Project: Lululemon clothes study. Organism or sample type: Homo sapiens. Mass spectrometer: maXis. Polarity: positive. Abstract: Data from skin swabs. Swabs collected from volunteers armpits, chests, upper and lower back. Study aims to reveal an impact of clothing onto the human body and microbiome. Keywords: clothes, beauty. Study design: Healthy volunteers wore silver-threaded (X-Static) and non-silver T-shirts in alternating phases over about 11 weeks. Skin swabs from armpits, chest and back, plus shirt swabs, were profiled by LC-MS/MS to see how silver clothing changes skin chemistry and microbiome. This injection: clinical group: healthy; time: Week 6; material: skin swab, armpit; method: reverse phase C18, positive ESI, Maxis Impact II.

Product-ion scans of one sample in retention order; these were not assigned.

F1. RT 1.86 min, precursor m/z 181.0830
[124.056 (11), 131.972 (17), 139.076 (15), 143.034 (18), 159.968 (28), 163.094 (11), 165.058 (19), 165.089 (24), 177.982 (22), 181.085 (100)]

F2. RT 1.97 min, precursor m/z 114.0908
[114.091 (100), 114.130 (20)]

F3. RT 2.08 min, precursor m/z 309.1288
[137.025 (25), 138.037 (26), 175.132 (20), 178.998 (17), 213.096 (25), 223.094 (17), 247.085 (21), 251.167 (17), 289.180 (19), 309.129 (100)]

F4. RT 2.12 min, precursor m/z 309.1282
[109.098 (13), 173.067 (11), 206.039 (12), 207.089 (14), 208.976 (19), 231.925 (9), 244.900 (11), 293.067 (12), 307.142 (11), 309.130 (100)]

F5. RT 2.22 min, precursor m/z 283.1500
[119.023 (32), 153.124 (31), 155.109 (26), 207.063 (27), 245.140 (30), 252.064 (41), 272.097 (30), 279.061 (28), 281.179 (26), 283.153 (100)]

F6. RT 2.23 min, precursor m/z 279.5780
[153.050 (42), 159.032 (53), 182.988 (65), 185.082 (45), 195.066 (41), 211.054 (42), 251.015 (41), 259.067 (51), 268.070 (100), 277.069 (85)]

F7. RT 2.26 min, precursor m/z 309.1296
[128.989 (24), 184.139 (19), 199.030 (19), 243.046 (17), 262.073 (22), 276.917 (18), 277.073 (16), 289.149 (16), 299.122 (20), 309.131 (100)]

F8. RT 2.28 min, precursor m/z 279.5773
[178.064 (30), 185.015 (28), 185.082 (64), 190.039 (27), 244.056 (31), 259.069 (53), 263.101 (28), 268.071 (100), 277.078 (65), 278.076 (30)]

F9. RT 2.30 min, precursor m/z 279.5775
[167.070 (21), 181.032 (21), 185.080 (52), 195.041 (22), 201.007 (20), 223.057 (26), 259.063 (66), 264.186 (24), 268.070 (100), 277.073 (75)]

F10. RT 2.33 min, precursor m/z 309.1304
[152.061 (21), 164.016 (21), 217.041 (24), 219.061 (21), 249.114 (23), 256.985 (23), 273.097 (21), 275.204 (22), 291.208 (26), 309.130 (100)]

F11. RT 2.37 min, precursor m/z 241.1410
[109.064 (19), 115.036 (19), 123.079 (17), 128.028 (17), 153.084 (19), 169.086 (17), 195.066 (17), 197.040 (19), 197.117 (19), 241.138 (100)]

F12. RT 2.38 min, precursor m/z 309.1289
[98.064 (18), 139.047 (12), 213.104 (10), 227.140 (12), 231.025 (16), 233.112 (20), 251.131 (12), 258.878 (14), 301.911 (11), 309.133 (100)]

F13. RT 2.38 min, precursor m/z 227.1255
[123.081 (25), 148.114 (24), 151.112 (30), 153.092 (25), 155.074 (31), 169.122 (39), 191.145 (26), 211.117 (23), 211.136 (25), 227.126 (100)]

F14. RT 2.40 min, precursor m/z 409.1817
[112.092 (18), 151.034 (18), 231.080 (17), 241.005 (18), 267.127 (15), 280.111 (17), 301.109 (17), 311.267 (15), 391.910 (19), 409.183 (100)]

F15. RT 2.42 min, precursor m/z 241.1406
[93.070 (14), 110.029 (17), 149.094 (12), 190.042 (11), 198.157 (12), 203.141 (11), 223.112 (10), 223.154 (10), 225.065 (11), 241.138 (100)]

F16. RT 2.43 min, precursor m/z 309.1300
[137.053 (18), 228.974 (16), 229.080 (19), 244.159 (22), 248.972 (17), 249.111 (21), 291.161 (16), 299.125 (16), 307.102 (16), 309.129 (100)]

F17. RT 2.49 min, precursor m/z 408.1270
[106.037 (54), 167.104 (57), 203.068 (57), 250.071 (100), 265.106 (82), 288.141 (82), 296.006 (61), 349.178 (75), 377.019 (55), 389.121 (61)]

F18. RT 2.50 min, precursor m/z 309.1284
[100.080 (18), 117.091 (20), 225.086 (19), 250.045 (27), 275.128 (20), 289.055 (26), 293.151 (29), 298.093 (22), 300.084 (29), 309.130 (100)]

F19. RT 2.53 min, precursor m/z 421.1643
[193.046 (11), 241.221 (10), 268.083 (11), 301.123 (12), 318.099 (10), 325.048 (11), 333.014 (11), 341.141 (9), 363.151 (10), 421.165 (100)]

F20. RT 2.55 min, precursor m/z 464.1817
[168.078 (30), 235.160 (28), 265.099 (46), 265.143 (100), 266.143 (27), 281.137 (31), 292.944 (34), 303.088 (33), 381.171 (29), 383.176 (30)]

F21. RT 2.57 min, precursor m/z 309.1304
[127.113 (24), 139.052 (26), 159.123 (22), 204.025 (24), 213.032 (28), 217.141 (24), 270.899 (29), 276.014 (28), 276.089 (24), 309.129 (100)]

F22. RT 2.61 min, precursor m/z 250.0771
[97.026 (44), 108.954 (32), 115.042 (37), 131.004 (41), 184.061 (79), 213.005 (37), 219.020 (57), 219.100 (49), 231.095 (33), 250.077 (100)]

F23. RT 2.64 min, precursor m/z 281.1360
[113.060 (81), 120.082 (76), 123.086 (89), 153.126 (97), 168.106 (78), 179.107 (100), 189.093 (76), 240.127 (78), 247.049 (78), 265.127 (81)]

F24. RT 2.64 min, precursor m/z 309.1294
[98.969 (23), 111.081 (24), 117.091 (24), 167.075 (29), 183.108 (27), 207.046 (25), 273.182 (24), 281.087 (30), 307.168 (30), 309.129 (100)]

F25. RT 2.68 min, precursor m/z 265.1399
[139.073 (16), 163.076 (15), 172.996 (18), 181.101 (15), 189.085 (16), 207.099 (85), 228.126 (14), 248.121 (15), 249.147 (27), 265.139 (100)]

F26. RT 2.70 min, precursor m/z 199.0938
[81.070 (10), 111.077 (5), 121.042 (10), 125.047 (6), 181.088 (9), 181.120 (10), 183.028 (8), 195.977 (7), 197.152 (10), 199.094 (100)]

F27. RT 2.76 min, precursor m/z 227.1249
[127.111 (12), 133.100 (12), 151.111 (18), 163.112 (10), 168.088 (11), 173.046 (14), 181.048 (13), 191.103 (10), 211.132 (12), 227.126 (100)]

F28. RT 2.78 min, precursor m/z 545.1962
[115.083 (16), 181.051 (16), 183.100 (16), 256.098 (21), 261.072 (18), 297.045 (16), 337.093 (21), 509.893 (20), 539.195 (16), 545.199 (100)]

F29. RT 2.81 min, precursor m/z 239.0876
[105.848 (18), 120.083 (23), 140.989 (14), 179.075 (14), 181.080 (15), 188.973 (16), 190.094 (15), 190.141 (16), 210.999 (19), 239.087 (100)]

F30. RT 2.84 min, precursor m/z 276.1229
[97.997 (32), 111.081 (100), 165.009 (27), 169.048 (30), 181.044 (26), 213.040 (24), 221.044 (25), 247.037 (29), 265.061 (25), 267.023 (27)]

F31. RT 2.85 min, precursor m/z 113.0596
[106.908 (2), 113.059 (100)]

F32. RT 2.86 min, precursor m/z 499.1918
[181.051 (27), 241.104 (100), 242.106 (19), 283.149 (22), 295.044 (17), 357.175 (16), 430.858 (16), 440.497 (17), 470.163 (19), 499.194 (38)]

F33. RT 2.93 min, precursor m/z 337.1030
[167.073 (20), 173.156 (22), 202.053 (25), 267.145 (23), 274.045 (20), 277.057 (20), 305.103 (21), 315.225 (32), 320.098 (22), 337.103 (100)]

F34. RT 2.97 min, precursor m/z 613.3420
[181.052 (20), 253.146 (20), 267.148 (24), 311.193 (18), 365.191 (19), 367.209 (41), 368.209 (24), 369.220 (44), 611.194 (18), 613.340 (100)]

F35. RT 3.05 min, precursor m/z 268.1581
[125.062 (45), 145.100 (45), 167.060 (45), 209.118 (72), 249.063 (49), 249.140 (51), 253.146 (49), 258.110 (62), 265.814 (51), 268.159 (100)]

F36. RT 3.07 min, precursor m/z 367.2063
[139.044 (16), 218.128 (52), 223.088 (16), 236.140 (60), 237.140 (22), 286.145 (15), 309.169 (24), 365.135 (19), 365.197 (31), 367.207 (100)]

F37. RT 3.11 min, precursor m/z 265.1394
[173.062 (7), 175.011 (7), 205.082 (8), 206.091 (6), 219.079 (7), 235.103 (6), 246.155 (8), 263.081 (6), 263.136 (6), 265.141 (100)]

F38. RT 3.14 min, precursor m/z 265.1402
[123.112 (7), 189.123 (8), 191.107 (9), 205.090 (13), 209.119 (13), 227.059 (10), 249.146 (10), 258.078 (7), 263.113 (7), 265.141 (100)]

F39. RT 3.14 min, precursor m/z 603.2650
[183.106 (29), 263.080 (41), 264.083 (30), 307.155 (100), 321.132 (28), 333.086 (33), 415.164 (44), 441.150 (47), 481.205 (28), 513.240 (32)]

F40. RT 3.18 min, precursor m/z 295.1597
[93.076 (26), 129.058 (24), 181.088 (28), 199.041 (39), 200.147 (26), 205.139 (29), 223.095 (26), 277.153 (80), 279.138 (25), 295.160 (100)]

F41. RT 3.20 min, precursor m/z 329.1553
[139.075 (7), 143.072 (7), 176.984 (7), 211.075 (32), 214.050 (8), 267.090 (7), 269.120 (8), 285.073 (8), 287.120 (12), 329.158 (100)]

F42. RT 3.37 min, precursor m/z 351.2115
[109.031 (8), 109.069 (8), 235.093 (10), 237.112 (8), 263.138 (9), 284.912 (8), 293.167 (13), 333.206 (12), 336.201 (10), 351.213 (100)]

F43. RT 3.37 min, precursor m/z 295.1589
[113.964 (35), 135.083 (41), 135.120 (29), 156.110 (34), 159.068 (29), 223.097 (31), 236.080 (32), 236.135 (41), 244.069 (40), 277.154 (100)]

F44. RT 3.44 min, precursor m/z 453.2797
[129.090 (24), 176.100 (23), 212.103 (26), 239.098 (22), 351.175 (24), 365.229 (24), 428.835 (29), 451.228 (53), 451.258 (46), 453.282 (100)]

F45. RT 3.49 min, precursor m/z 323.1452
[181.066 (15), 189.088 (13), 207.083 (17), 217.079 (18), 253.035 (15), 271.070 (13), 289.071 (14), 304.175 (18), 307.152 (13), 323.147 (100)]

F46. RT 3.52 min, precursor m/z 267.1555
[127.075 (11), 135.083 (16), 141.083 (14), 192.112 (12), 225.119 (12), 233.079 (12), 246.064 (13), 251.088 (14), 256.111 (14), 267.154 (100)]

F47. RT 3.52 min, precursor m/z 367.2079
[117.087 (26), 137.065 (29), 210.074 (24), 221.115 (30), 233.116 (27), 349.129 (24), 357.104 (26), 358.113 (24), 365.194 (100), 367.208 (100)]

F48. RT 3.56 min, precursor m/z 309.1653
[109.096 (18), 141.090 (18), 161.065 (18), 165.086 (17), 245.048 (18), 265.096 (30), 273.116 (20), 293.089 (23), 307.162 (21), 309.166 (100)]

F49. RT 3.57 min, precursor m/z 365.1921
[109.064 (100), 153.094 (86), 173.082 (74), 195.099 (95), 221.064 (91), 223.097 (74), 273.157 (77), 275.197 (74), 278.119 (74), 363.189 (98)]

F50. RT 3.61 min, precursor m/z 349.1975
[109.066 (10), 119.106 (10), 189.134 (12), 211.068 (10), 219.067 (12), 307.048 (10), 331.174 (13), 333.203 (16), 347.149 (15), 349.197 (100)]

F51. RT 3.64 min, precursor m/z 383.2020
[123.042 (100), 125.096 (36), 157.087 (41), 176.979 (35), 177.122 (44), 190.067 (35), 195.108 (37), 237.042 (43), 238.064 (35), 376.153 (40)]

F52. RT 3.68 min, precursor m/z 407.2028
[161.088 (16), 183.101 (16), 185.122 (15), 251.127 (65), 252.125 (31), 254.111 (15), 255.064 (19), 294.132 (21), 389.203 (20), 407.204 (100)]

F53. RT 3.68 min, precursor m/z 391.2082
[121.068 (18), 165.033 (16), 183.076 (18), 190.147 (17), 241.076 (18), 251.126 (29), 331.221 (18), 343.186 (18), 389.246 (39), 391.206 (100)]

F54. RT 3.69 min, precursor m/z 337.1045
[123.046 (25), 161.099 (19), 195.033 (18), 271.103 (19), 287.040 (22), 317.106 (18), 319.088 (18), 319.186 (24), 335.177 (26), 337.104 (100)]

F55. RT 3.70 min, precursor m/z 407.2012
[118.050 (18), 172.054 (18), 245.144 (18), 248.168 (20), 251.127 (36), 329.097 (20), 391.205 (22), 405.187 (29), 405.210 (30), 407.205 (100)]

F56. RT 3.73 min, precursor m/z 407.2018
[118.050 (25), 149.109 (19), 159.128 (24), 211.089 (26), 227.137 (30), 251.123 (45), 287.097 (22), 323.138 (22), 392.179 (21), 407.204 (100)]

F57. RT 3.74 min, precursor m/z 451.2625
[196.054 (34), 252.124 (40), 254.079 (33), 279.123 (34), 297.169 (36), 364.103 (36), 433.213 (35), 434.267 (34), 449.248 (91), 451.264 (100)]

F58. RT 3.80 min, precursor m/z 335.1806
[155.129 (14), 159.035 (12), 160.094 (15), 182.073 (12), 292.171 (15), 299.150 (12), 299.250 (13), 303.096 (12), 316.067 (13), 335.183 (100)]

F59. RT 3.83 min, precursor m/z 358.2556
[86.059 (21), 95.085 (23), 99.046 (28), 149.129 (20), 161.131 (23), 215.168 (41), 235.115 (21), 285.147 (21), 331.149 (21), 358.259 (100)]

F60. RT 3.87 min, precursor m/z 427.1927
[151.044 (19), 176.048 (20), 209.071 (19), 269.168 (22), 298.052 (25), 313.135 (21), 349.151 (21), 425.147 (22), 425.214 (47), 427.197 (100)]

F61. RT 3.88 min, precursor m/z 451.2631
[211.138 (17), 231.133 (18), 251.126 (20), 251.161 (20), 266.138 (20), 344.135 (18), 355.202 (18), 425.058 (20), 449.249 (63), 451.261 (100)]

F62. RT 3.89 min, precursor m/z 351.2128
[101.064 (14), 111.081 (12), 221.129 (12), 248.064 (15), 251.125 (12), 263.122 (12), 333.192 (22), 335.150 (14), 349.200 (31), 351.209 (100)]

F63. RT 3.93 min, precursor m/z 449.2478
[136.076 (30), 162.106 (32), 251.160 (45), 251.200 (28), 269.204 (43), 280.158 (28), 336.190 (29), 431.227 (38), 447.248 (100), 449.251 (92)]

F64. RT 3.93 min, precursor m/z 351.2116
[122.061 (28), 123.117 (30), 215.051 (27), 217.150 (37), 249.063 (32), 332.186 (28), 334.212 (32), 349.162 (32), 349.202 (58), 351.210 (100)]

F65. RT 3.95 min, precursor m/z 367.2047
[145.104 (22), 165.068 (22), 165.094 (28), 231.047 (22), 308.186 (24), 340.168 (28), 357.085 (24), 365.131 (33), 365.228 (22), 367.206 (100)]

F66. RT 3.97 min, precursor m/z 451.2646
[170.075 (14), 179.065 (13), 211.094 (12), 225.115 (12), 305.173 (19), 335.185 (13), 377.192 (14), 419.084 (12), 449.245 (24), 451.264 (100)]

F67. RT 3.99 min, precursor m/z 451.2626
[211.132 (17), 226.082 (24), 249.145 (23), 264.125 (18), 267.130 (20), 279.150 (22), 314.165 (18), 335.183 (19), 449.250 (31), 451.269 (100)]

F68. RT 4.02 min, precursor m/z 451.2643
[201.157 (14), 225.104 (13), 261.105 (18), 325.192 (14), 335.182 (16), 336.201 (14), 369.129 (13), 393.219 (15), 449.257 (35), 451.265 (100)]

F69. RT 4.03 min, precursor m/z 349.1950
[97.063 (17), 101.058 (16), 113.045 (24), 217.115 (16), 253.194 (27), 256.067 (16), 268.881 (16), 281.176 (16), 347.181 (16), 349.197 (100)]

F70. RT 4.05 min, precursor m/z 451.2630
[189.096 (17), 209.074 (18), 321.180 (17), 335.185 (28), 349.198 (24), 369.212 (17), 393.221 (20), 400.222 (17), 449.245 (40), 451.268 (100)]

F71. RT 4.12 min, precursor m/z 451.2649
[228.127 (24), 237.073 (15), 251.135 (17), 291.155 (27), 296.095 (17), 309.167 (24), 335.175 (21), 433.253 (29), 449.246 (41), 451.269 (100)]

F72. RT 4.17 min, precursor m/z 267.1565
[107.083 (20), 111.081 (21), 123.039 (22), 167.142 (23), 172.972 (26), 187.154 (27), 203.105 (25), 222.949 (24), 223.175 (27), 267.155 (100)]

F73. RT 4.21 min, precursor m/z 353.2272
[165.091 (23), 175.113 (24), 197.113 (25), 234.144 (27), 249.019 (27), 251.157 (29), 253.124 (24), 312.160 (23), 335.216 (23), 353.229 (100)]

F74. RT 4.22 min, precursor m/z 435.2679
[129.089 (25), 143.106 (25), 179.104 (22), 209.071 (27), 328.205 (25), 348.961 (23), 417.255 (22), 433.216 (41), 433.248 (27), 435.270 (100)]

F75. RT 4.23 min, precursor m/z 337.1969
[137.135 (12), 142.076 (15), 151.075 (13), 157.090 (14), 179.089 (14), 222.105 (13), 276.163 (12), 320.155 (14), 335.183 (15), 337.197 (100)]

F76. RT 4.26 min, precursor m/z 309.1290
[147.117 (29), 151.029 (25), 151.142 (25), 247.168 (27), 255.181 (23), 270.090 (30), 279.106 (27), 281.159 (23), 291.182 (39), 309.132 (100)]

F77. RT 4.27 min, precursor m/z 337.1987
[154.044 (85), 166.055 (75), 184.075 (78), 210.198 (78), 231.122 (78), 247.074 (62), 329.187 (72), 330.127 (85), 335.186 (65), 337.201 (100)]

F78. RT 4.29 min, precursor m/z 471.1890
[164.059 (31), 239.128 (41), 245.145 (31), 253.140 (39), 255.087 (39), 261.108 (44), 263.078 (92), 291.113 (34), 301.095 (40), 471.191 (100)]

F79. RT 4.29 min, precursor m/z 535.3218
[218.160 (20), 254.168 (20), 259.119 (21), 273.038 (22), 321.209 (27), 461.238 (30), 475.260 (32), 533.272 (32), 533.308 (27), 535.321 (100)]

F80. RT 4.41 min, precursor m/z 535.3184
[197.060 (22), 197.121 (20), 207.172 (22), 209.074 (29), 232.128 (21), 261.112 (22), 267.154 (30), 491.227 (20), 533.307 (62), 535.320 (100)]

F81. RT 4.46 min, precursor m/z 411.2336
[107.087 (27), 137.060 (38), 190.105 (25), 207.143 (29), 230.148 (31), 293.192 (30), 305.246 (27), 357.239 (26), 377.274 (34), 411.236 (100)]

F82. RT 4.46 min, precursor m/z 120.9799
[84.961 (100), 90.527 (29), 102.969 (40), 110.209 (7), 120.983 (24)]

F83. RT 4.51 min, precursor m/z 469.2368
[107.085 (22), 169.014 (19), 193.160 (20), 211.081 (23), 265.104 (34), 325.156 (28), 350.668 (22), 439.996 (29), 467.261 (48), 469.238 (100)]

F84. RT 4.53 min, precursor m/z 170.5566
[99.044 (38), 124.990 (59), 150.047 (38), 160.046 (48), 161.011 (100), 168.055 (74)]

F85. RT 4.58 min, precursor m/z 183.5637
[139.110 (25), 145.015 (35), 145.028 (31), 161.010 (53), 163.026 (54), 172.059 (100), 172.166 (33), 179.023 (51), 181.037 (35), 181.062 (95)]

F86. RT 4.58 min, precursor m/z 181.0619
[83.050 (34), 124.989 (32), 139.964 (25), 141.957 (28), 157.974 (24), 159.963 (29), 161.011 (55), 172.056 (100), 178.059 (27), 181.064 (36)]

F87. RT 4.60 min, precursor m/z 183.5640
[109.087 (32), 141.958 (48), 143.005 (36), 161.013 (32), 161.972 (40), 162.967 (30), 172.056 (100), 179.020 (55), 181.036 (48), 181.061 (45)]

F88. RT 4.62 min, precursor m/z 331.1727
[101.058 (30), 113.060 (100), 130.126 (31), 240.227 (24), 242.240 (22), 261.184 (32), 261.210 (27), 273.051 (23), 277.183 (22), 329.213 (28)]

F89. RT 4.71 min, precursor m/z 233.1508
[136.088 (15), 191.065 (17), 193.088 (7), 205.113 (18), 205.222 (4), 214.120 (6), 233.149 (100)]

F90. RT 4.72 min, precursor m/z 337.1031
[102.058 (20), 168.063 (18), 192.996 (21), 233.143 (25), 236.114 (23), 239.095 (18), 249.068 (20), 277.180 (18), 335.182 (22), 337.108 (100)]

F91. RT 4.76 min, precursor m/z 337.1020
[121.101 (28), 227.128 (23), 297.890 (23), 299.146 (22), 301.119 (22), 301.175 (26), 313.149 (31), 329.100 (32), 335.241 (24), 337.103 (100)]

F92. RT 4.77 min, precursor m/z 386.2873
[99.046 (26), 171.094 (29), 206.095 (25), 231.125 (26), 235.084 (44), 273.080 (24), 311.227 (25), 335.675 (29), 339.158 (23), 386.291 (100)]

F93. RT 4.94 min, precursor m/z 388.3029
[85.027 (12), 129.092 (10), 257.113 (10), 260.094 (13), 284.149 (10), 324.176 (11), 337.224 (11), 343.126 (9), 353.196 (20), 388.302 (100)]

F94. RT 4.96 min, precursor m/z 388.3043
[85.033 (25), 181.087 (23), 202.149 (21), 204.125 (21), 214.105 (31), 228.032 (35), 253.181 (21), 286.133 (28), 313.139 (21), 388.305 (100)]

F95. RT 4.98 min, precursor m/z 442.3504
[125.102 (35), 199.063 (25), 227.131 (26), 243.102 (28), 247.196 (26), 255.159 (31), 258.107 (27), 306.130 (42), 325.975 (35), 442.355 (100)]

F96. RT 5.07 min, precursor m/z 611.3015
[104.106 (24), 184.074 (26), 292.157 (23), 312.135 (24), 328.143 (23), 391.678 (23), 393.201 (21), 403.179 (21), 423.194 (22), 611.298 (100)]

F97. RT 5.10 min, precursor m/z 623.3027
[183.203 (13), 227.128 (14), 249.112 (17), 424.227 (13), 426.138 (14), 435.202 (24), 457.179 (15), 620.385 (14), 621.362 (31), 623.301 (100)]

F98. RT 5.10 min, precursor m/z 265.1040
[123.117 (25), 133.065 (21), 139.068 (27), 149.024 (17), 170.207 (16), 201.078 (23), 212.155 (18), 215.130 (19), 249.195 (16), 265.105 (100)]

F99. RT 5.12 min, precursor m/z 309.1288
[125.096 (5), 145.087 (7), 153.094 (5), 172.998 (5), 175.090 (5), 189.111 (8), 217.062 (5), 263.079 (12), 307.158 (6), 309.130 (100)]

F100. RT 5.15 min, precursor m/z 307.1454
[93.090 (48), 99.086 (53), 125.101 (75), 147.124 (49), 155.106 (53), 163.109 (48), 207.117 (48), 209.052 (72), 245.065 (64), 263.081 (100)]

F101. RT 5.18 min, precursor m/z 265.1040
[124.993 (16), 133.063 (19), 135.081 (22), 154.054 (24), 169.052 (28), 221.156 (20), 236.092 (19), 237.088 (19), 245.093 (20), 265.102 (100)]

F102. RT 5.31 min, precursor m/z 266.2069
[198.087 (34), 209.094 (22), 226.160 (31), 236.019 (22), 237.180 (29), 245.094 (27), 245.122 (32), 247.127 (13), 249.217 (18), 266.206 (100)]

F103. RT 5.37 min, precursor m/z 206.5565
[105.033 (100), 109.106 (18), 160.974 (19), 161.994 (17), 177.032 (19), 179.004 (39), 182.132 (21), 195.050 (38), 197.011 (33), 204.056 (17)]

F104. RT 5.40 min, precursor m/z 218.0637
[105.034 (100), 105.059 (9), 160.989 (23), 179.000 (20), 186.134 (11), 195.048 (13), 197.014 (28), 197.141 (9), 215.020 (37), 216.024 (11)]

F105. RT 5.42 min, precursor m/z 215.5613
[104.893 (44), 105.018 (38), 105.035 (100), 160.993 (42), 179.002 (48), 195.049 (39), 195.082 (38), 197.013 (95), 204.051 (38), 207.057 (35)]

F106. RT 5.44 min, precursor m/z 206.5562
[105.034 (100), 106.925 (14), 149.097 (13), 160.995 (14), 178.999 (15), 180.004 (25), 195.048 (18), 197.014 (23), 199.010 (18), 204.058 (16)]

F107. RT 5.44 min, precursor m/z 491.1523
[105.033 (40), 149.059 (26), 160.995 (24), 201.133 (16), 255.105 (18), 333.690 (16), 334.096 (100), 335.975 (18), 390.107 (23), 471.784 (16)]

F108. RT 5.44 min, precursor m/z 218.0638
[105.033 (100), 106.039 (13), 160.990 (24), 179.009 (12), 185.100 (14), 195.047 (15), 196.038 (12), 197.010 (17), 205.065 (12), 215.024 (26)]

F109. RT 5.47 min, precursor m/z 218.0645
[96.053 (26), 105.035 (100), 105.061 (32), 120.078 (27), 135.107 (25), 178.994 (26), 198.070 (38), 199.005 (23), 205.128 (29), 215.021 (100)]

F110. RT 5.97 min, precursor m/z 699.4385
[269.155 (8), 292.168 (8), 404.252 (10), 511.336 (9), 556.333 (10), 677.263 (11), 681.430 (17), 697.432 (25), 697.475 (9), 699.444 (100)]

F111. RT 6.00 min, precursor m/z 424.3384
[85.031 (13), 144.103 (14), 164.130 (13), 217.091 (14), 322.311 (100), 323.312 (14), 369.153 (13), 388.158 (12), 405.159 (23), 424.343 (69)]

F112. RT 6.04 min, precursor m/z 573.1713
[139.075 (14), 149.026 (17), 164.079 (14), 231.058 (14), 233.080 (23), 365.135 (46), 366.139 (23), 383.320 (16), 385.174 (15), 573.171 (100)]

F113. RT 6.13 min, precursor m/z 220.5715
[105.033 (39), 107.087 (34), 155.029 (28), 163.104 (29), 191.056 (25), 197.008 (40), 200.056 (25), 209.066 (62), 215.022 (100), 218.068 (29)]

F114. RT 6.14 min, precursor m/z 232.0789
[83.085 (14), 105.033 (100), 106.012 (16), 161.012 (16), 163.075 (32), 197.009 (33), 209.059 (17), 210.057 (15), 215.020 (50), 216.023 (14)]

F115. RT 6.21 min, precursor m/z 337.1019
[153.161 (13), 184.072 (13), 193.143 (15), 231.083 (15), 241.110 (14), 243.130 (15), 249.062 (17), 275.200 (14), 335.180 (13), 337.103 (100)]

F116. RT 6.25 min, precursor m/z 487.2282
[154.084 (19), 216.130 (13), 317.067 (13), 376.717 (15), 384.265 (13), 405.013 (14), 407.338 (18), 408.344 (19), 448.315 (13), 487.233 (100)]

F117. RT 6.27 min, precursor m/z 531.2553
[99.096 (9), 171.107 (7), 183.179 (8), 199.137 (8), 261.223 (7), 369.149 (8), 427.302 (9), 529.320 (9), 529.354 (7), 531.254 (100)]

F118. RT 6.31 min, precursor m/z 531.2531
[195.010 (7), 245.139 (10), 251.119 (8), 371.247 (9), 387.232 (7), 412.315 (9), 513.350 (10), 529.321 (15), 529.373 (10), 531.256 (100)]
